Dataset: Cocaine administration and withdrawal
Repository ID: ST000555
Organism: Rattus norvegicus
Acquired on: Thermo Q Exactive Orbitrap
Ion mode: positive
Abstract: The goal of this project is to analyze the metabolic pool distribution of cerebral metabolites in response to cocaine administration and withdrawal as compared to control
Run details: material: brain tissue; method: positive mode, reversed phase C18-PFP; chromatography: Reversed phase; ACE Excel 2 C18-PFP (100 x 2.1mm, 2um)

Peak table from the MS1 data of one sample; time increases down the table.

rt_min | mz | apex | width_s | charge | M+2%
2.82 | 932.9 | 3.0e4 | 3 | - | -
2.82 | 701.6 | 3.0e4 | 3 | - | -
2.83 | 594.3 | 9.9e4 | 5 | - | -
2.83 | 861.2 | 8.2e4 | 3 | - | -
2.83 | 271.2 | 6.1e4 | 2 | - | -
2.83 | 853.2 | 5.6e4 | 3 | - | -
2.83 | 339.2 | 5.5e4 | 3 | - | -
2.83 | 710.6 | 3.7e4 | 6 | - | -
2.83 | 786.5 | 3.3e4 | 3 | - | -
2.83 | 475.1 | 3.3e4 | 4 | - | -
2.83 | 852.6 | 3.1e4 | 3 | - | -
2.83 | 399.2 | 8.3e4 | 3 | 1 | -
2.83 | 860.3 | 7.5e4 | 5 | - | -
2.83 | 475.9 | 6.3e4 | 2 | - | -
2.83 | 806.1 | 5.5e4 | 4 | 1 | -
2.83 | 568.3 | 3.6e4 | 7 | - | -
2.83 | 703.4 | 3.5e4 | 5 | - | -
2.83 | 622.2 | 3.4e4 | 5 | - | -
2.83 | 772.4 | 3.4e4 | 5 | - | -
2.83 | 627.4 | 3.3e4 | 2 | - | -
2.83 | 484.7 | 3.0e4 | 5 | - | -
2.83 | 769.8 | 2.8e4 | 4 | 1 | -
2.83 | 462.1 | 2.8e4 | 3 | - | -
2.84 | 860.8 | 1.0e5 | 4 | - | -
2.84 | 829.7 | 8.9e4 | 3 | - | -
2.84 | 789.9 | 7.1e4 | 2 | - | -
2.84 | 797.2 | 5.7e4 | 3 | - | -
2.84 | 728.6 | 5.2e4 | 2 | 1 | -
2.84 | 846.3 | 4.6e4 | 2 | - | -
2.84 | 508.1 | 4.4e4 | 3 | - | -
2.84 | 709.7 | 4.3e4 | 3 | - | -
2.84 | 633.0 | 4.0e4 | 3 | - | -
2.84 | 754.9 | 3.7e4 | 3 | - | -
2.84 | 533.4 | 3.1e4 | 3 | - | -
2.84 | 634.0 | 3.0e4 | 2 | - | -
2.85 | 651.5 | 1.2e5 | 5 | - | -
2.85 | 595.0 | 1.1e5 | 3 | - | -
2.85 | 830.3 | 8.6e4 | 2 | - | -
2.85 | 890.7 | 4.0e4 | 3 | - | -
2.85 | 889.9 | 3.1e4 | 2 | - | -
2.85 | 278.2 | 3.0e4 | 5 | - | -
2.85 | 571.3 | 8.9e4 | 3 | - | -
2.85 | 717.6 | 7.8e4 | 4 | - | -
2.85 | 201.1 | 6.8e4 | 3 | - | -
2.85 | 474.1 | 5.9e4 | 3 | - | -
2.85 | 210.0 | 5.2e4 | 11 | - | -
2.85 | 397.1 | 4.1e4 | 3 | - | -
2.85 | 761.2 | 3.9e4 | 4 | - | -
2.85 | 636.2 | 3.6e4 | 4 | - | -
2.85 | 601.3 | 3.1e4 | 3 | - | -
2.85 | 650.5 | 3.0e4 | 8 | - | -
2.85 | 607.2 | 2.9e4 | 4 | - | -
2.86 | 674.3 | 1.1e5 | 4 | - | -
2.86 | 505.9 | 1.0e5 | 2 | - | -
2.86 | 666.8 | 8.5e4 | 5 | 1 | -
2.86 | 888.4 | 8.0e4 | 2 | - | -
2.86 | 734.6 | 5.8e4 | 2 | - | -
2.86 | 314.2 | 5.2e4 | 2 | - | -
2.86 | 777.8 | 4.5e4 | 2 | - | -
2.86 | 547.6 | 4.2e4 | 3 | - | -
2.86 | 694.9 | 4.1e4 | 6 | - | -
2.86 | 645.9 | 3.9e4 | 3 | - | -
2.86 | 405.5 | 3.4e4 | 4 | - | -
2.86 | 537.9 | 3.3e4 | 7 | - | -
2.86 | 638.1 | 3.3e4 | 2 | - | -
2.86 | 847.6 | 3.3e4 | 4 | - | -
2.86 | 501.2 | 2.9e4 | 2 | - | -
2.86 | 241.2 | 2.9e4 | 2 | - | -
2.86 | 685.6 | 2.8e4 | 4 | - | -
2.87 | 468.6 | 1.1e5 | 4 | 1 | -
2.87 | 669.6 | 1.0e5 | 3 | - | -
2.87 | 445.1 | 7.4e4 | 3 | - | -
2.87 | 809.4 | 4.8e4 | 7 | - | -
2.87 | 760.3 | 4.3e4 | 5 | - | -
2.87 | 518.7 | 3.9e4 | 2 | - | -
2.87 | 861.8 | 3.7e4 | 5 | - | -
2.87 | 510.3 | 3.1e4 | 4 | - | -
2.87 | 675.7 | 1.1e5 | 5 | 1 | 27
2.87 | 641.8 | 1.0e5 | 2 | - | -
2.87 | 529.1 | 8.4e4 | 2 | - | -
2.87 | 645.5 | 5.6e4 | 4 | - | -
2.87 | 697.8 | 5.4e4 | 3 | 1 | -
2.87 | 838.1 | 3.8e4 | 4 | - | -
2.87 | 661.6 | 3.6e4 | 3 | - | -
2.87 | 418.3 | 3.5e4 | 2 | - | -
2.87 | 842.6 | 3.3e4 | 3 | - | -
2.87 | 588.0 | 3.2e4 | 9 | - | -
2.87 | 840.5 | 3.0e4 | 3 | - | -
2.88 | 665.6 | 8.9e4 | 2 | - | -
2.88 | 823.5 | 7.2e4 | 4 | 1 | -
2.88 | 617.2 | 6.1e4 | 4 | - | -
2.88 | 831.3 | 6.1e4 | 2 | - | -
2.88 | 686.2 | 5.0e4 | 3 | - | -
2.88 | 985.4 | 4.0e4 | 5 | - | -
2.88 | 745.7 | 3.8e4 | 3 | - | -
2.88 | 979.5 | 3.7e4 | 4 | 1 | -
2.88 | 524.3 | 3.5e4 | 3 | - | -
2.88 | 718.5 | 3.3e4 | 4 | - | -
2.88 | 82.6 | 2.8e4 | 8 | - | -
2.89 | 596.5 | 9.3e4 | 3 | - | -
2.89 | 373.1 | 8.1e4 | 4 | 1 | -
2.89 | 891.5 | 6.8e4 | 4 | - | -
2.89 | 859.5 | 5.0e4 | 4 | - | -
2.89 | 833.4 | 4.8e4 | 3 | - | -
2.89 | 494.1 | 4.7e4 | 2 | - | -
2.89 | 773.4 | 4.2e4 | 4 | - | -
2.89 | 856.8 | 3.3e4 | 4 | 1 | -
2.89 | 713.3 | 3.1e4 | 4 | - | -
2.89 | 947.7 | 2.8e4 | 4 | - | -
2.89 | 375.2 | 1.2e5 | 2 | - | -
2.89 | 486.7 | 1.0e5 | 2 | - | -
2.89 | 892.2 | 9.6e4 | 3 | - | -
2.89 | 775.8 | 7.9e4 | 3 | - | -
2.89 | 900.9 | 6.4e4 | 5 | - | -
2.89 | 726.6 | 5.7e4 | 4 | - | -
2.89 | 376.3 | 4.9e4 | 2 | - | -
2.89 | 858.6 | 4.7e4 | 6 | - | -
2.89 | 938.4 | 4.5e4 | 2 | - | -
2.89 | 887.9 | 4.4e4 | 3 | - | -
2.89 | 936.5 | 4.2e4 | 4 | - | -
2.89 | 834.1 | 3.3e4 | 6 | - | -
2.89 | 941.3 | 3.1e4 | 8 | - | -
2.89 | 742.8 | 3.0e4 | 2 | - | -
2.89 | 413.1 | 2.9e4 | 2 | - | -
2.90 | 654.4 | 1.1e5 | 2 | - | -
2.90 | 490.7 | 9.3e4 | 2 | - | -
2.90 | 727.0 | 8.7e4 | 3 | - | -
2.90 | 900.2 | 8.0e4 | 2 | - | -
2.90 | 822.3 | 7.4e4 | 6 | - | -
2.90 | 689.5 | 6.6e4 | 6 | - | -
2.90 | 807.1 | 6.5e4 | 3 | - | -
2.90 | 894.3 | 5.1e4 | 2 | - | -
2.90 | 413.8 | 4.7e4 | 2 | - | -
2.90 | 952.6 | 4.6e4 | 4 | 1 | -
2.90 | 600.4 | 3.8e4 | 4 | - | -
2.90 | 691.5 | 3.8e4 | 11 | - | -
2.90 | 453.7 | 3.7e4 | 5 | - | -
2.90 | 881.4 | 3.2e4 | 4 | - | -
2.90 | 685.1 | 3.0e4 | 4 | - | -
2.90 | 300.2 | 3.0e4 | 3 | - | -
2.90 | 947.2 | 2.9e4 | 6 | - | -
2.90 | 982.1 | 2.9e4 | 4 | - | -
2.90 | 957.6 | 2.9e4 | 3 | - | -
2.91 | 441.8 | 1.1e5 | 2 | 1 | -
2.91 | 820.8 | 1.0e5 | 4 | - | -
2.91 | 865.5 | 1.0e5 | 2 | - | -
2.91 | 892.5 | 9.5e4 | 4 | - | -
2.91 | 440.9 | 9.3e4 | 2 | - | -
2.91 | 727.6 | 9.2e4 | 3 | - | -
2.91 | 438.8 | 8.6e4 | 2 | - | -
2.91 | 747.9 | 8.4e4 | 4 | 1 | -
2.91 | 705.9 | 8.2e4 | 5 | - | -
2.91 | 439.8 | 7.7e4 | 2 | - | -
2.91 | 676.2 | 7.0e4 | 6 | - | -
2.91 | 862.8 | 6.1e4 | 4 | - | -
2.91 | 656.8 | 6.1e4 | 9 | - | -
2.91 | 972.1 | 5.8e4 | 3 | - | -
2.91 | 788.8 | 5.5e4 | 6 | - | -
2.91 | 540.8 | 5.4e4 | 4 | - | -
2.91 | 658.1 | 5.3e4 | 4 | - | -
2.91 | 303.7 | 4.2e4 | 3 | - | -
2.91 | 921.8 | 4.1e4 | 4 | 1 | -
2.91 | 911.4 | 3.7e4 | 4 | - | -
2.91 | 984.9 | 3.4e4 | 1 | - | -
2.91 | 945.7 | 3.4e4 | 2 | - | -
2.91 | 411.5 | 3.3e4 | 3 | - | -
2.91 | 919.2 | 3.3e4 | 4 | - | -
2.91 | 880.1 | 3.2e4 | 7 | - | -
2.91 | 198.1 | 9.0e4 | 3 | - | -
2.91 | 924.1 | 5.5e4 | 4 | 1 | -
2.91 | 879.7 | 4.7e4 | 5 | - | -
2.91 | 791.7 | 4.5e4 | 4 | - | -
2.91 | 977.6 | 4.3e4 | 3 | - | -
2.91 | 970.0 | 4.0e4 | 4 | - | -
2.91 | 997.6 | 3.9e4 | 4 | 1 | -
2.91 | 882.1 | 3.6e4 | 2 | - | -
2.91 | 915.1 | 3.6e4 | 7 | 1 | -
2.91 | 988.4 | 3.5e4 | 7 | - | -
2.91 | 940.1 | 3.4e4 | 4 | - | -
2.91 | 942.4 | 3.4e4 | 4 | - | -
2.91 | 219.1 | 3.3e4 | 4 | - | -
2.91 | 213.9 | 3.2e4 | 2 | - | -
2.91 | 963.2 | 2.7e4 | 6 | 1 | -
2.92 | 749.7 | 1.2e5 | 2 | - | -
2.92 | 195.3 | 9.7e4 | 3 | - | -
2.92 | 712.8 | 8.6e4 | 2 | 1 | -
2.92 | 142.2 | 7.7e4 | 2 | - | -
2.92 | 621.2 | 7.2e4 | 2 | 1 | -
2.92 | 752.7 | 6.7e4 | 2 | - | -
2.92 | 212.9 | 6.2e4 | 2 | - | -
2.92 | 772.2 | 5.9e4 | 1 | - | -
2.92 | 236.1 | 5.4e4 | 2 | - | -
2.92 | 844.5 | 5.0e4 | 4 | - | -
2.92 | 924.5 | 4.4e4 | 3 | 1 | -
2.92 | 983.3 | 4.1e4 | 2 | - | -
2.92 | 786.8 | 4.0e4 | 4 | - | -
2.92 | 926.2 | 4.0e4 | 4 | - | -
2.92 | 839.2 | 3.7e4 | 5 | - | -
2.92 | 927.9 | 3.5e4 | 7 | - | -
2.92 | 502.4 | 3.3e4 | 3 | - | -
2.92 | 986.5 | 3.3e4 | 4 | - | -
2.92 | 813.0 | 3.2e4 | 2 | - | -
2.92 | 976.7 | 3.0e4 | 2 | - | -
2.92 | 841.9 | 2.8e4 | 4 | - | -
2.93 | 740.2 | 1.0e5 | 4 | 1 | -
2.93 | 683.2 | 6.8e4 | 2 | - | -
2.93 | 731.0 | 4.9e4 | 2 | - | -
2.93 | 623.2 | 3.9e4 | 5 | - | -
2.93 | 666.0 | 3.9e4 | 4 | - | -
2.93 | 898.9 | 3.8e4 | 5 | - | -
2.93 | 795.4 | 3.7e4 | 4 | - | -
2.93 | 769.1 | 3.3e4 | 6 | - | -
2.93 | 480.9 | 3.1e4 | 2 | - | -
2.93 | 663.3 | 8.1e4 | 3 | - | -
2.93 | 706.6 | 7.6e4 | 3 | - | -
2.93 | 748.4 | 7.1e4 | 4 | - | -
2.93 | 705.4 | 7.1e4 | 4 | - | -
2.93 | 640.9 | 7.1e4 | 4 | - | -
2.93 | 704.2 | 6.9e4 | 2 | - | -
2.93 | 615.6 | 6.6e4 | 4 | - | -
2.93 | 746.0 | 6.1e4 | 2 | - | -
2.93 | 806.3 | 6.0e4 | 2 | - | -
2.93 | 715.2 | 5.9e4 | 5 | - | -
2.93 | 767.5 | 5.9e4 | 2 | - | -
2.93 | 437.4 | 5.1e4 | 2 | - | -
2.93 | 814.7 | 4.8e4 | 2 | - | -
2.93 | 635.6 | 4.7e4 | 4 | - | -
2.93 | 676.6 | 4.5e4 | 4 | - | -
2.93 | 896.6 | 4.1e4 | 6 | - | -
2.93 | 956.8 | 3.9e4 | 2 | - | -
2.93 | 711.6 | 3.9e4 | 4 | - | -
2.93 | 634.5 | 3.9e4 | 4 | - | -
2.93 | 852.8 | 3.8e4 | 8 | - | -
2.93 | 500.3 | 3.8e4 | 3 | - | -
2.93 | 737.6 | 3.6e4 | 1 | - | -
2.93 | 764.0 | 3.5e4 | 5 | - | -
2.93 | 875.9 | 3.5e4 | 8 | - | -
2.93 | 589.0 | 3.1e4 | 2 | - | -
2.93 | 720.7 | 3.1e4 | 4 | - | -
2.93 | 250.0 | 3.0e4 | 2 | - | -
2.93 | 967.5 | 2.9e4 | 4 | - | -
2.93 | 962.7 | 2.9e4 | 5 | - | -
2.94 | 917.8 | 1.2e5 | 3 | - | -
2.94 | 845.7 | 8.3e4 | 2 | - | -
2.94 | 610.0 | 8.3e4 | 2 | - | -
2.94 | 645.4 | 8.1e4 | 3 | - | -
2.94 | 601.4 | 7.9e4 | 2 | - | -
2.94 | 735.2 | 7.4e4 | 4 | - | -
2.94 | 811.9 | 7.3e4 | 2 | - | -
2.94 | 657.3 | 7.2e4 | 4 | - | -
2.94 | 930.2 | 7.1e4 | 2 | - | -
2.94 | 724.6 | 6.3e4 | 2 | - | -
2.94 | 687.2 | 6.1e4 | 8 | - | -
2.94 | 762.3 | 5.6e4 | 2 | 1 | -
2.94 | 233.2 | 5.5e4 | 2 | - | -
2.94 | 731.9 | 5.0e4 | 2 | - | -
2.94 | 440.3 | 4.9e4 | 2 | - | -
2.94 | 883.2 | 4.6e4 | 3 | - | -
2.94 | 678.1 | 4.1e4 | 3 | - | -
2.94 | 415.3 | 3.9e4 | 2 | - | -
2.94 | 826.5 | 3.8e4 | 6 | - | -
2.94 | 771.1 | 3.6e4 | 3 | - | -
2.94 | 469.1 | 3.6e4 | 4 | - | -
2.94 | 707.2 | 3.4e4 | 6 | - | -
2.95 | 851.5 | 8.2e4 | 2 | - | -
2.95 | 605.4 | 6.9e4 | 6 | - | -
2.95 | 767.0 | 6.3e4 | 5 | - | -
2.95 | 659.9 | 5.9e4 | 4 | - | -
2.95 | 652.3 | 4.2e4 | 2 | - | -
2.95 | 722.9 | 3.9e4 | 6 | - | -
2.95 | 809.8 | 3.3e4 | 5 | - | -
2.95 | 659.4 | 1.2e5 | 2 | 1 | -
2.95 | 651.5 | 9.4e4 | 2 | 1 | -
2.95 | 843.5 | 8.3e4 | 4 | - | -
2.95 | 814.0 | 8.0e4 | 6 | - | -
2.95 | 602.1 | 5.9e4 | 6 | - | -
2.95 | 886.6 | 5.0e4 | 3 | - | -
2.95 | 644.6 | 4.7e4 | 6 | - | -
2.95 | 643.9 | 4.6e4 | 5 | - | -
2.95 | 549.5 | 3.6e4 | 4 | - | -
2.95 | 607.3 | 3.2e4 | 5 | - | -
2.95 | 710.3 | 3.1e4 | 5 | - | -
2.95 | 628.9 | 2.9e4 | 1 | - | -
2.95 | 670.4 | 2.9e4 | 3 | - | -
2.95 | 974.6 | 2.8e4 | 3 | - | -
2.96 | 579.9 | 9.8e4 | 2 | - | -
2.96 | 695.9 | 8.8e4 | 4 | 1 | -
2.96 | 686.7 | 8.3e4 | 6 | - | -
2.96 | 693.7 | 7.6e4 | 2 | - | -
2.96 | 842.9 | 6.8e4 | 4 | - | -
2.96 | 716.2 | 5.2e4 | 6 | - | -
2.96 | 873.8 | 4.6e4 | 4 | - | -
2.96 | 630.1 | 4.1e4 | 5 | 1 | -
2.96 | 866.9 | 4.0e4 | 7 | 1 | -
2.96 | 849.7 | 3.9e4 | 8 | - | -
2.96 | 790.9 | 3.4e4 | 6 | - | -
2.96 | 846.4 | 3.0e4 | 4 | - | -
2.96 | 491.5 | 3.0e4 | 4 | 1 | -
2.96 | 760.8 | 2.8e4 | 2 | - | -
2.97 | 632.6 | 9.2e4 | 3 | - | -
2.97 | 688.9 | 8.5e4 | 4 | - | -
2.97 | 698.5 | 7.8e4 | 2 | 1 | 25
2.97 | 927.6 | 5.4e4 | 3 | 1 | -
2.97 | 995.9 | 4.9e4 | 2 | - | -
2.97 | 930.7 | 4.2e4 | 6 | - | -
2.97 | 572.5 | 3.6e4 | 7 | - | -
2.97 | 726.2 | 3.5e4 | 2 | - | -
2.97 | 630.9 | 3.5e4 | 3 | - | -
2.97 | 918.4 | 3.4e4 | 4 | - | -
2.97 | 672.4 | 3.0e4 | 6 | - | -
2.97 | 815.2 | 5.6e4 | 4 | 1 | -
2.97 | 260.2 | 4.9e4 | 3 | - | -
2.97 | 990.0 | 4.6e4 | 4 | - | -
2.97 | 880.3 | 4.5e4 | 2 | 1 | -
2.97 | 127.2 | 4.1e4 | 45 | - | -
2.97 | 685.4 | 3.9e4 | 6 | - | -
2.97 | 669.1 | 3.4e4 | 4 | - | -
2.97 | 900.4 | 3.0e4 | 3 | - | -
2.97 | 992.1 | 3.0e4 | 4 | - | -
2.98 | 729.2 | 6.9e4 | 4 | - | -
2.98 | 650.7 | 6.4e4 | 3 | - | -
2.98 | 688.6 | 6.1e4 | 5 | - | -
2.98 | 841.4 | 6.0e4 | 3 | - | -
2.98 | 204.2 | 5.6e4 | 4 | - | -
2.98 | 210.0 | 5.5e4 | 31 | - | -
2.98 | 812.2 | 5.4e4 | 7 | - | -
2.98 | 747.5 | 5.0e4 | 2 | - | -
2.98 | 741.6 | 4.1e4 | 4 | - | -
2.98 | 584.1 | 3.8e4 | 6 | - | -
2.98 | 802.2 | 3.6e4 | 4 | - | -
2.98 | 845.1 | 3.4e4 | 5 | - | -
2.98 | 797.0 | 3.1e4 | 5 | - | -
2.98 | 913.9 | 3.1e4 | 4 | - | -
2.98 | 895.7 | 3.0e4 | 4 | - | -
2.99 | 601.5 | 8.0e4 | 2 | - | -
2.99 | 611.6 | 7.0e4 | 3 | - | -
2.99 | 279.2 | 7.0e4 | 3 | - | -
2.99 | 647.9 | 6.5e4 | 4 | - | -
2.99 | 649.4 | 6.0e4 | 2 | - | -
2.99 | 643.5 | 5.1e4 | 5 | - | -
2.99 | 787.8 | 5.1e4 | 3 | - | -
2.99 | 636.8 | 4.9e4 | 5 | - | -
2.99 | 280.2 | 4.5e4 | 2 | - | -
2.99 | 762.3 | 4.5e4 | 2 | - | -
2.99 | 684.7 | 4.3e4 | 5 | - | -
2.99 | 661.4 | 4.0e4 | 4 | - | -
2.99 | 694.9 | 3.9e4 | 6 | - | -
2.99 | 832.7 | 3.7e4 | 2 | - | -
2.99 | 697.8 | 3.7e4 | 6 | - | -
2.99 | 626.1 | 3.2e4 | 2 | - | -
2.99 | 597.7 | 6.5e4 | 3 | - | -
2.99 | 637.3 | 6.4e4 | 3 | - | -
2.99 | 544.6 | 5.8e4 | 2 | - | -
2.99 | 725.5 | 5.1e4 | 3 | - | -
2.99 | 827.6 | 4.6e4 | 5 | 1 | -
2.99 | 971.7 | 3.9e4 | 3 | - | -
2.99 | 662.0 | 3.6e4 | 3 | - | -
2.99 | 835.2 | 3.4e4 | 7 | - | -
2.99 | 667.1 | 3.3e4 | 7 | - | -
2.99 | 948.1 | 2.9e4 | 6 | - | -
2.99 | 333.2 | 2.8e4 | 2 | - | -
3.00 | 813.2 | 1.2e5 | 4 | - | -
3.00 | 729.9 | 7.8e4 | 2 | - | -
3.00 | 711.3 | 5.5e4 | 5 | - | -
3.00 | 627.9 | 5.4e4 | 5 | - | -
3.00 | 801.7 | 5.4e4 | 6 | - | -
3.00 | 862.9 | 4.5e4 | 4 | - | -
3.00 | 837.1 | 4.2e4 | 3 | - | -
3.00 | 686.3 | 4.0e4 | 4 | - | -
3.00 | 769.7 | 3.9e4 | 3 | - | -
3.00 | 569.7 | 3.2e4 | 4 | - | -
3.00 | 971.0 | 3.1e4 | 2 | - | -
3.00 | 975.4 | 3.0e4 | 2 | - | -
3.00 | 700.7 | 2.8e4 | 3 | - | -
3.01 | 346.2 | 6.8e4 | 2 | - | -
3.01 | 731.2 | 6.4e4 | 2 | - | -
3.01 | 739.8 | 5.4e4 | 5 | - | -
3.01 | 347.3 | 5.1e4 | 2 | - | -
3.01 | 628.5 | 4.5e4 | 9 | - | -
3.01 | 941.9 | 4.2e4 | 2 | 1 | -
3.01 | 726.6 | 4.1e4 | 2 | - | -
3.01 | 875.2 | 3.7e4 | 6 | - | -
3.01 | 225.2 | 3.4e4 | 5 | - | -
3.01 | 83.0 | 3.3e4 | 19 | - | -
3.01 | 94.5 | 2.8e4 | 4 | - | -
3.01 | 692.7 | 9.3e4 | 4 | - | -
3.01 | 681.2 | 8.6e4 | 5 | - | -
3.01 | 589.8 | 8.5e4 | 3 | - | -
3.01 | 576.4 | 7.2e4 | 3 | 1 | -
3.01 | 629.7 | 3.9e4 | 3 | - | -
3.01 | 838.3 | 3.6e4 | 4 | - | -
3.01 | 922.8 | 3.5e4 | 4 | - | -
3.01 | 820.4 | 3.3e4 | 2 | - | -
3.01 | 925.7 | 3.2e4 | 2 | - | -
3.01 | 271.2 | 3.1e4 | 3 | - | -
3.01 | 462.3 | 3.0e4 | 2 | - | -
3.02 | 904.7 | 1.2e5 | 3 | - | -
3.02 | 796.2 | 5.8e4 | 5 | - | -
3.02 | 554.2 | 4.7e4 | 4 | - | -
3.02 | 571.2 | 4.4e4 | 4 | - | -
